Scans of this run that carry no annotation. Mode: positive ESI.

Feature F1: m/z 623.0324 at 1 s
125.990 66
168.002 50
269.937 85
287.950 44
289.940 53
291.938 48
309.951 44
311.945 75
329.958 57
331.954 48
333.949 59
351.960 113
352.946 70
353.957 47
373.973 62
393.971 238
395.963 46
413.976 112
415.971 119
455.986 155
475.992 388
477.987 444
478.985 51
540.007 984
541.007 154
558.015 319
559.016 69
623.033 999

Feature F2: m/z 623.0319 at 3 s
103.004 48
125.992 74
168.002 108
204.976 70
289.943 145
290.928 54
291.937 56
329.953 46
331.954 200
333.947 95
349.964 54
351.956 150
352.945 47
371.977 48
393.973 192
395.959 67
411.981 66
413.977 113
415.972 122
455.988 126
457.985 124
475.992 254
477.991 403
540.005 999
541.011 93
558.016 351
602.027 59
623.032 866

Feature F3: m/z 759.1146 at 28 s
121.066 484
138.092 245
139.088 71
226.153 67
402.844 69
622.029 999
623.033 167
624.049 51

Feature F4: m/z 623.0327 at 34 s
247.936 59
248.911 47
274.936 44
288.956 47
289.946 53
291.938 53
309.952 55
331.952 85
333.949 65
351.960 54
354.941 87
373.964 66
391.975 49
393.973 243
395.970 43
413.977 71
415.973 198
455.986 167
475.995 309
476.989 42
477.990 313
478.084 48
478.983 65
540.005 969
541.010 84
542.003 52
558.017 272
623.032 999

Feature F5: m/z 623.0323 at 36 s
227.993 66
245.939 64
267.946 47
289.942 77
292.925 45
331.952 117
333.956 80
349.962 46
351.967 57
353.958 77
354.943 61
373.966 74
393.970 204
395.963 106
413.975 111
415.972 147
416.964 49
455.987 218
456.997 49
457.984 52
475.994 158
477.991 313
478.985 62
540.006 887
541.008 146
558.016 400
559.015 65
623.033 999

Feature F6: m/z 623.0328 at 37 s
125.995 64
185.953 60
274.939 51
287.944 92
311.948 55
329.960 55
331.957 101
333.950 92
373.960 79
393.972 130
395.963 64
411.971 50
413.981 126
415.971 162
416.955 53
455.989 224
475.995 244
477.990 379
478.979 46
495.999 50
519.996 57
540.007 883
541.011 111
558.018 336
559.022 49
623.033 999

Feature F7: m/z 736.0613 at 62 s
115.038 130
115.089 155
195.026 101
280.889 99
288.881 112
329.056 67
381.704 65
427.187 92
436.893 94
438.898 130
447.144 132
473.983 83
518.805 90
527.152 56
527.864 99
539.865 97
557.000 72
582.032 168
591.852 61
606.855 65
609.870 97
622.030 81
640.973 97
644.012 999
644.158 123
645.012 76
646.027 157
698.709 101

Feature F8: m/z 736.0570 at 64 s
115.038 160
243.005 118
369.912 98
386.234 67
400.796 89
442.947 89
463.046 127
467.033 55
534.945 118
541.978 60
547.824 93
573.156 62
589.822 120
608.315 82
619.090 111
642.060 73
642.277 55
643.829 69
644.014 999
644.089 75
644.188 58
645.006 151
646.013 67
648.306 60
685.047 69
689.722 67
718.829 95

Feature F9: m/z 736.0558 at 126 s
115.036 185
131.001 91
228.031 96
285.032 115
377.013 117
377.849 115
383.005 84
391.931 89
414.201 125
420.842 79
437.869 91
472.863 81
519.230 101
523.297 96
527.950 101
537.936 86
538.881 79
539.985 144
540.927 105
557.136 77
622.025 93
622.080 211
641.229 93
644.010 999
644.111 79
644.999 206
646.050 110
711.721 108

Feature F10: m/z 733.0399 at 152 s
131.001 106
149.011 124
227.104 116
237.058 124
344.271 146
377.026 134
387.058 101
443.892 89
458.948 79
475.651 143
505.034 116
525.792 153
530.781 104
558.967 114
575.938 94
595.945 84
599.955 84
604.770 129
607.785 96
622.028 89
623.027 230
636.265 94
642.760 77
643.713 126
644.012 999
653.352 114
657.861 124
696.005 77

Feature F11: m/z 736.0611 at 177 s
115.037 137
115.089 77
370.195 63
372.098 58
377.017 78
407.071 53
439.051 51
498.199 67
550.922 51
571.049 59
571.305 62
588.248 51
617.319 53
623.002 54
637.880 79
640.665 47
642.558 93
643.783 48
644.008 999
645.012 143
646.023 59
648.209 65
665.018 48
675.217 69
719.335 104
732.181 46
732.343 56
734.386 52

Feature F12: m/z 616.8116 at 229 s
116.070 659
143.128 999
144.078 809
197.127 549
227.185 659
228.169 689
229.117 749
265.067 589
300.175 559
313.191 689
320.129 589
327.176 509
330.149 539
348.945 539
399.249 609
405.211 829
418.993 500
441.287 500
450.213 579
474.256 649
507.731 509
518.289 589
526.996 609
527.397 519
539.996 529
546.291 669
558.009 529
572.056 519

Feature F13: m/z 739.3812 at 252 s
86.093 114
87.053 131
120.079 116
155.119 94
253.118 131
339.032 98
344.203 121
374.279 102
385.222 135
399.209 118
403.235 127
412.258 106
449.244 94
454.763 112
497.091 92
504.998 106
511.523 149
536.268 172
557.267 92
603.011 104
637.334 229
644.010 999
644.535 102
645.020 251
647.081 112
647.992 94
677.197 106
727.360 151

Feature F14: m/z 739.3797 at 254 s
106.049 138
115.036 156
169.141 138
194.798 128
253.118 406
284.190 112
349.989 131
352.191 182
373.138 140
378.224 124
429.239 156
449.244 271
492.258 135
514.278 128
536.271 168
558.840 114
586.086 114
608.839 131
612.307 117
637.316 215
643.788 128
644.012 999
644.136 208
645.012 397
645.181 124
645.355 198
670.334 145
727.365 180

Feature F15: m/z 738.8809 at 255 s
70.068 110
115.039 160
120.082 164
122.054 102
183.150 86
210.125 99
213.124 83
221.144 89
242.159 115
253.115 286
254.118 77
260.106 89
384.255 83
412.258 96
416.259 88
431.229 134
449.252 94
450.241 91
484.929 78
536.275 169
541.286 81
581.269 97
600.261 105
622.045 97
626.973 91
644.014 999
645.011 160
650.732 88

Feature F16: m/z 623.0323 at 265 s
243.937 53
245.936 60
267.943 49
268.929 42
274.929 49
289.945 104
331.955 91
351.961 50
352.946 64
353.952 50
373.965 70
391.978 43
393.973 268
413.972 93
415.973 137
455.987 129
457.983 43
475.992 233
476.997 62
477.991 288
538.004 44
540.006 826
540.094 47
541.009 139
542.015 43
558.018 208
559.023 42
623.032 999

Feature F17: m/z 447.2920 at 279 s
85.942 92
113.055 106
123.115 73
131.065 69
170.117 98
176.922 81
188.985 90
190.960 96
191.081 69
200.896 119
235.130 96
258.911 94
264.950 125
270.940 119
273.094 117
309.039 104
309.109 100
314.204 83
333.157 92
341.216 111
343.162 108
360.242 88
370.960 117
393.171 102
410.967 88
416.230 92
431.260 73
447.290 999

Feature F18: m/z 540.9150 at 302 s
100.120 110
121.034 105
153.001 442
155.053 93
168.994 89
171.966 89
182.074 101
195.142 97
200.958 128
202.956 227
209.055 112
210.068 549
211.073 97
352.947 999
353.945 238
354.947 739
355.944 158
361.005 102
379.034 665
380.033 160
381.031 599
381.076 131
382.031 259
398.114 115
444.928 228
445.943 89
538.910 318
540.916 479

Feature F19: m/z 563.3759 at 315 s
80.947 141
107.068 123
117.053 118
146.977 166
149.016 189
150.017 114
164.989 89
168.008 150
169.014 112
189.040 121
193.070 127
209.084 130
213.885 137
239.122 100
250.949 100
252.093 91
280.912 134
353.008 123
358.866 137
364.890 107
367.176 148
387.117 102
396.877 93
417.237 125
420.227 130
469.193 109
557.727 96
563.377 999

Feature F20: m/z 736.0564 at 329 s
140.908 92
149.013 89
217.142 63
223.051 60
361.318 78
371.071 78
377.961 100
405.889 62
469.187 85
521.098 78
563.624 70
570.973 60
571.985 63
572.161 58
579.086 110
591.677 63
596.085 56
628.989 75
642.931 89
644.012 999
644.893 58
645.014 250
646.047 69
647.003 78
648.346 56
657.014 88
732.026 56
734.065 86

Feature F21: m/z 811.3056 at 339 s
169.017 104
184.069 297
239.211 145
266.937 123
273.108 116
297.070 109
308.111 104
340.894 116
371.041 138
396.842 109
409.176 147
410.162 109
425.137 999
426.139 553
428.169 140
458.957 152
520.781 142
520.840 106
540.978 154
571.101 140
580.053 106
646.677 109
655.004 106
662.765 109
691.022 123
701.986 109
722.954 135
739.245 111

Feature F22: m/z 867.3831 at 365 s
314.850 52
428.939 41
437.196 136
438.202 63
452.320 53
453.168 999
454.170 474
455.165 101
476.900 40

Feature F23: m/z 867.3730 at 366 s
437.195 68
453.169 999
453.227 56
454.171 440
455.167 100

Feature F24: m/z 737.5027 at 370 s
130.999 109
183.069 77
215.137 77
229.116 85
237.180 85
247.078 87
265.232 107
275.069 96
324.141 76
327.251 74
368.022 100
436.880 76
437.194 999
438.190 305
438.236 79
439.201 126
454.170 68
464.853 70
511.123 76
536.171 82
538.175 70
571.348 85
585.408 77
615.001 81
622.988 70
624.939 89
644.021 142
664.024 76

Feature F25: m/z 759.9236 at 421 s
124.997 136
138.053 134
184.075 999
185.076 274
203.057 102
231.082 134
233.169 176
239.107 117
244.097 107
248.101 124
265.096 119
357.253 100
383.321 107
418.257 122
474.168 165
476.163 112
479.783 134
483.373 119
509.237 148
532.133 129
542.214 110
548.900 102
588.249 155
611.285 126
634.582 150
645.013 107
670.680 145
693.014 112

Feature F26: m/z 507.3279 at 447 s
87.042 156
97.066 126
136.057 172
149.030 124
153.143 113
153.184 87
154.939 96
189.124 94
195.000 115
208.254 90
238.069 103
243.116 110
244.131 126
246.076 99
250.178 83
285.045 94
308.264 101
325.151 94
327.244 90
335.025 126
338.198 99
382.189 117
402.759 90
421.213 294
461.276 119
462.259 117
479.251 113
507.327 999

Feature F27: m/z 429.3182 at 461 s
92.056 63
95.083 84
123.113 65
133.052 95
147.117 95
164.920 108
168.085 74
173.002 89
173.175 102
202.106 78
220.054 102
243.172 74
272.172 71
273.864 68
296.118 71
296.810 70
299.233 61
339.223 84
339.284 100
348.229 102
352.340 89
359.235 113
371.178 73
372.248 68
385.300 92
409.160 60
410.291 68
429.317 999

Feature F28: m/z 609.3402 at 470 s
125.001 59
160.040 51
163.069 60
173.114 72
178.130 50
184.077 57
186.045 64
189.051 53
207.073 49
249.116 59
270.035 63
297.283 57
321.263 61
328.944 59
337.098 50
353.905 53
395.160 73
405.169 73
407.886 57
425.393 53
433.103 48
461.067 65
467.369 89
533.326 68
595.027 56
606.457 108
607.318 63
609.337 999

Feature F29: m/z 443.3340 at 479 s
50.068 56
111.052 90
186.005 48
192.108 59
214.933 51
237.058 110
253.076 93
255.139 80
272.960 60
299.150 45
311.298 66
313.216 54
316.160 45
316.241 47
341.320 48
351.155 89
355.189 54
367.187 50
383.002 36
383.208 44
400.195 69
403.195 60
441.154 72
443.335 999

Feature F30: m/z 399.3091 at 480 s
82.942 95
95.087 79
99.043 134
125.001 114
132.974 89
157.104 99
162.008 83
184.076 46
208.076 83
216.978 74
217.101 105
219.212 101
222.995 103
226.001 87
244.212 110
250.052 79
264.263 116
264.297 89
265.264 72
266.928 66
276.082 83
282.327 128
291.142 103
299.137 70
337.201 95
396.050 66
397.250 62
399.307 999

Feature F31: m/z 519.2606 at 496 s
157.086 88
173.130 112
206.919 117
241.041 215
244.874 102
251.040 131
263.203 141
266.207 122
292.255 131
307.103 114
328.983 107
363.160 126
364.179 112
381.195 107
383.169 88
403.250 126
420.255 122
447.299 95
454.174 86
458.361 93
459.319 119
466.817 119
475.312 91
492.307 160
497.140 88
504.288 100
516.353 134
519.261 999

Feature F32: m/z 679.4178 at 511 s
135.968 48
184.070 99
186.075 49
220.187 65
246.969 50
268.170 52
301.175 55
320.149 50
324.185 54
325.196 44
353.268 48
372.213 43
384.158 44
418.220 49
436.199 47
495.265 61
495.342 50
496.260 56
529.307 50
536.505 51
551.328 176
552.328 63
607.394 136
608.402 57
663.456 54
677.408 73
677.502 49
679.418 999

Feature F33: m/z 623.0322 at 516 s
207.987 62
264.268 70
269.936 56
291.940 56
331.955 209
332.932 68
351.960 86
352.953 68
353.955 65
371.167 58
373.959 103
393.969 253
395.969 64
413.978 118
415.970 215
455.988 227
457.990 89
475.997 159
476.994 63
477.989 362
478.988 61
540.009 826
540.079 69
541.010 129
558.017 220
559.022 69
620.354 60
623.035 999

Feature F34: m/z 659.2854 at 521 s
184.074 198
198.858 96
211.112 106
234.165 92
313.127 129
322.704 135
365.144 98
391.163 110
391.191 118
392.182 102
433.297 102
443.821 94
456.473 102
482.263 96
494.218 141
495.269 215
497.569 98
517.320 118
548.638 100
551.327 276
568.136 92
582.223 94
583.245 114
622.526 96
639.227 94
639.295 131
657.629 129
659.286 999

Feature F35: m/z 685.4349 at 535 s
93.068 56
117.090 68
124.999 80
138.053 81
163.064 65
184.072 272
186.072 81
242.082 75
280.253 66
280.326 58
311.252 59
316.291 62
318.295 58
349.250 56
354.298 59
355.073 56
361.352 62
427.310 65
435.274 63
440.206 55
557.150 74
607.418 62
635.298 63
666.634 61
683.315 58
683.471 59
683.824 56
685.437 999

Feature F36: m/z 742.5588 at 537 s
81.069 279
86.096 281
95.089 185
146.983 539
184.073 999
186.089 162
206.056 174
247.237 197
250.178 183
307.281 209
308.302 162
349.254 164
537.524 249
558.483 350
559.495 220
599.498 169
600.498 195
601.512 267
603.534 828
604.540 199
605.544 256
682.479 230
683.497 727
683.601 162
684.499 178
685.492 220
740.508 220
742.564 448

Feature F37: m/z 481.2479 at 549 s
111.111 92
131.047 58
184.077 69
195.139 83
198.046 72
200.240 51
203.077 65
227.132 52
229.234 63
239.012 49
243.027 52
247.066 55
273.154 53
275.081 55
292.926 55
293.082 54
341.314 58
353.270 93
377.181 54
378.247 62
380.396 71
394.391 87
406.210 65
408.268 52
425.180 139
426.186 95
461.426 86
481.249 999

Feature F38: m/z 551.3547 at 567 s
73.903 158
95.085 144
121.105 156
135.117 146
139.077 189
141.052 177
149.098 165
168.005 158
177.107 163
185.080 288
243.141 156
252.270 479
264.268 999
264.313 144
276.902 158
283.286 149
296.290 149
308.163 151
310.134 153
355.354 160
380.210 144
411.394 249
412.383 153
436.307 211
439.226 146
440.232 220
491.324 153
551.352 208

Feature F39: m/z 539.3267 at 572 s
109.096 133
151.081 114
154.047 128
163.148 144
199.080 128
210.177 116
215.052 130
218.118 161
247.240 161
253.063 140
256.261 123
256.292 119
259.232 144
263.248 142
264.269 128
265.264 170
271.189 161
281.291 158
282.282 757
299.308 312
311.302 177
312.296 205
353.258 156
354.156 128
367.274 137
537.310 999
537.390 154
539.321 435

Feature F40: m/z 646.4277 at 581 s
87.047 246
107.048 135
117.087 143
170.216 160
171.013 143
211.089 124
218.151 303
223.141 141
235.137 160
244.132 128
251.094 139
253.142 128
262.144 311
264.268 477
280.157 248
280.263 135
281.142 166
284.810 141
319.171 130
356.265 124
517.420 139
534.315 170
546.407 130
586.406 619
587.407 164
590.417 206
644.596 383
646.428 999

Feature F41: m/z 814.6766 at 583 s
184.074 999
185.076 74
252.266 47
264.268 149
265.271 54
282.280 40
616.601 134
617.613 45
634.608 53

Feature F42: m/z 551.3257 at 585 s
95.083 29
144.069 26
151.098 27
162.121 30
164.084 26
190.121 44
202.154 27
227.155 33
227.206 36
229.158 28
236.125 52
248.157 30
249.251 29
264.270 101
265.268 27
267.187 26
268.304 29
277.176 27
282.286 47
291.169 28
293.327 29
313.198 28
394.820 37
443.289 33
449.231 27
530.373 32
549.460 31
551.325 999

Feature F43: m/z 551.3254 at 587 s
133.093 122
177.111 92
208.127 137
234.113 92
235.140 99
236.128 206
246.067 97
246.157 86
250.247 112
252.122 129
252.267 94
259.126 103
264.268 208
265.272 105
270.280 129
281.225 109
282.276 88
282.303 111
298.343 112
323.172 90
361.227 101
379.206 146
382.407 111
413.266 127
414.264 94
510.332 107
531.422 97
551.323 999

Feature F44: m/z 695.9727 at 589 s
87.044 539
88.047 169
117.091 519
133.089 211
145.085 458
156.952 146
173.112 175
175.132 350
200.120 999
203.128 745
204.126 237
229.145 406
233.177 234
258.160 530
261.166 401
291.214 243
316.204 230
319.214 241
339.138 163
399.233 192
403.765 146
413.262 213
533.334 144
591.367 247
609.560 169
692.454 141
693.473 169
695.977 253

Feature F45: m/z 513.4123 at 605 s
113.125 85
131.087 101
135.117 112
137.125 88
162.909 87
168.914 110
179.065 85
213.066 130
219.000 87
232.847 97
235.201 96
242.181 121
256.260 207
261.155 112
269.095 85
283.265 222
284.264 94
336.799 99
345.168 96
363.793 90
388.373 99
401.220 96
401.249 121
465.375 103
467.414 92
475.382 99
511.293 87
513.411 999

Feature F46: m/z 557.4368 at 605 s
89.058 133
93.070 142
99.044 129
109.100 149
125.092 146
134.095 120
184.095 116
185.097 98
236.165 118
258.995 98
281.275 133
283.274 127
353.120 96
363.202 105
427.211 98
440.510 118
457.234 153
457.297 114
459.285 140
469.221 109
503.275 114
515.321 107
538.461 105
543.528 98
554.539 105
555.453 111
555.537 114
557.436 999

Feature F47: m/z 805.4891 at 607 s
117.091 74
117.104 109
131.031 102
149.056 78
184.044 94
184.074 999
203.128 88
219.175 87
233.181 80
235.152 91
237.110 88
265.986 80
267.116 81
357.328 81
366.197 80
367.154 74
372.259 80
415.174 317
416.173 97
471.235 106
489.251 80
520.498 77
527.296 254
581.240 130
619.293 132
639.473 85
725.624 74
786.473 76

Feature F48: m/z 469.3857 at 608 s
96.086 90
133.087 94
153.059 124
210.148 94
216.852 120
224.044 94
230.216 104
233.108 72
239.162 94
253.930 87
277.140 60
293.341 74
303.231 67
313.293 71
322.340 65
329.171 94
363.786 76
368.361 64
369.341 113
387.191 99
407.096 108
407.220 90
423.829 106
426.304 64
429.315 78
450.437 62
464.214 97
469.388 999

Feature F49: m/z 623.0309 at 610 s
157.121 84
212.915 76
247.938 91
264.267 258
265.273 104
267.953 78
282.279 90
289.942 122
291.941 79
331.953 197
349.962 89
351.959 95
352.034 101
354.934 76
373.963 99
393.970 158
394.972 74
413.975 86
415.970 150
455.989 200
475.994 189
477.988 550
479.042 88
540.006 867
541.012 175
558.018 226
602.022 139
623.032 999

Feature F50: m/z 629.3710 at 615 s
107.963 84
126.088 102
159.078 87
191.065 97
265.238 110
273.167 125
318.199 87
335.174 112
340.350 93
343.140 89
357.076 95
372.213 82
374.314 102
379.744 100
418.253 84
442.289 97
459.229 84
482.817 102
496.267 86
528.352 89
571.405 93
587.439 106
609.467 89
614.601 115
626.341 97
627.314 102
627.557 100
629.372 999

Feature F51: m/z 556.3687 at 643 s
80.952 999
87.045 908
133.087 649
156.103 921
163.151 843
173.083 960
184.895 597
191.106 649
199.164 843
239.150 714
270.283 610
284.854 584
298.312 610
303.024 818
304.985 597
327.203 675
329.193 830
330.149 688
343.107 688
410.331 882
486.314 571
487.266 791
524.284 649
536.572 649
553.276 882
553.351 597
553.513 571
553.809 649

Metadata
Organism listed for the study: Homo sapiens
Acquired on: maXis
Preparation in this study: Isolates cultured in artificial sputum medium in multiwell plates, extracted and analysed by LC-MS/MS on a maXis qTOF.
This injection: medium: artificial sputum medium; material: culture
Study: CF Strains ASM Media
Repository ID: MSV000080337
